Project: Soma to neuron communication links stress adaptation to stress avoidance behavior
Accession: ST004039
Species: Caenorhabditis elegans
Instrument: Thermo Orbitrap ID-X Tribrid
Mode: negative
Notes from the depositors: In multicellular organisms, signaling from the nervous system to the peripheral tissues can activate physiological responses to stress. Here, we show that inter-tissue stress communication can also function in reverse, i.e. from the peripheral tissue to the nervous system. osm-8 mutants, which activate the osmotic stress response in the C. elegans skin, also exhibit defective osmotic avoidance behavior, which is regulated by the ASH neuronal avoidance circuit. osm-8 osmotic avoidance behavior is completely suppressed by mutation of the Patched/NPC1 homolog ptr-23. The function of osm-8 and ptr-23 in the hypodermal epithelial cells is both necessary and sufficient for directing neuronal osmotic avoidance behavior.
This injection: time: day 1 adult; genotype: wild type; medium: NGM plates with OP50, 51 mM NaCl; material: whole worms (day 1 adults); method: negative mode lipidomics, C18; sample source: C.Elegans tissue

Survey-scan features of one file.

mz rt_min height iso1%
346.1586 1.11 6.1e4 -
411.3112 1.11 5.7e4 -
421.2442 1.11 5.6e4 -
511.2759 1.11 5.3e4 -
494.2236 1.11 5.1e4 -
416.0216 1.13 3.3e5 -
473.2001 1.13 2.9e5 49
263.1650 1.13 2.1e5 -
387.1658 1.13 1.7e5 -
327.2539 1.13 1.7e5 -
311.1863 1.13 1.5e5 -
505.2652 1.13 1.2e5 -
373.2228 1.13 1.1e5 -
253.1808 1.13 1.1e5 -
471.2960 1.13 9.9e4 -
371.2798 1.13 9.8e4 -
351.2173 1.13 9.8e4 -
383.2435 1.13 8.7e4 -
318.1477 1.13 8.7e4 -
417.2855 1.13 8.5e4 -
339.1809 1.13 8.4e4 -
391.2336 1.13 8.3e4 -
485.2385 1.13 8.0e4 -
403.2697 1.13 7.8e4 -
469.3170 1.13 7.2e4 -
499.3269 1.13 6.5e4 -
375.0733 1.13 5.5e4 -
489.2128 1.16 3.7e5 30
321.1706 1.16 2.8e5 -
311.2226 1.16 2.3e5 -
299.0060 1.16 1.8e5 -
421.2262 1.16 1.7e5 -
261.1143 1.16 1.6e5 -
347.2072 1.16 1.5e5 -
474.2624 1.16 1.5e5 -
510.2832 1.16 1.5e5 -
429.1916 1.16 1.4e5 -
385.2228 1.16 1.3e5 -
417.2491 1.16 1.2e5 -
545.2967 1.16 1.2e5 -
333.2282 1.16 1.1e5 -
413.3266 1.16 1.1e5 -
250.1527 1.16 1.0e5 -
373.0086 1.16 1.0e5 -
391.0191 1.16 1.0e5 -
289.1808 1.16 8.6e4 -
509.2601 1.16 8.5e4 -
383.1706 1.16 8.4e4 -
519.2445 1.16 8.4e4 -
573.3277 1.16 7.7e4 -
505.2289 1.16 7.6e4 -
385.2957 1.16 7.6e4 -
425.2904 1.16 7.5e4 -
341.1235 1.16 7.4e4 -
531.3177 1.16 7.4e4 -
353.2330 1.16 7.3e4 -
353.1602 1.16 7.1e4 -
395.2433 1.16 7.1e4 -
555.2652 1.16 7.1e4 -
515.2495 1.16 7.0e4 -
470.1874 1.16 7.0e4 -
547.3123 1.16 6.7e4 -
537.2553 1.16 6.3e4 -
291.1965 1.16 6.1e4 -
464.1772 1.16 5.9e4 -
455.2647 1.16 5.9e4 -
396.1507 1.16 5.5e4 -
333.1554 1.19 3.8e5 31
887.4210 1.19 3.4e5 62
535.2332 1.19 3.3e5 46
387.2022 1.19 3.0e5 19
335.2227 1.19 2.8e5 -
407.1919 1.19 2.8e5 -
472.2467 1.19 2.8e5 -
459.2232 1.19 2.6e5 -
431.2282 1.19 2.5e5 -
391.1970 1.19 2.4e5 -
433.2442 1.19 1.9e5 -
450.2622 1.19 1.8e5 -
283.1914 1.19 1.8e5 -
449.2388 1.19 1.8e5 -
285.1706 1.19 1.6e5 -
329.1241 1.19 1.5e5 -
453.2338 1.19 1.5e5 -
493.2652 1.19 1.5e5 -
301.2019 1.19 1.5e5 -
333.1919 1.19 1.4e5 -
549.2912 1.19 1.4e5 -
533.2599 1.19 1.4e5 -
377.2177 1.19 1.3e5 -
469.2287 1.19 1.3e5 -
369.3006 1.19 1.3e5 -
507.2445 1.19 1.2e5 -
425.3270 1.19 1.2e5 -
355.2850 1.19 1.2e5 -
289.2019 1.19 1.1e5 -
345.2279 1.19 1.1e5 -
503.2861 1.19 1.0e5 -
539.2707 1.19 9.6e4 -
371.2436 1.19 9.3e4 -
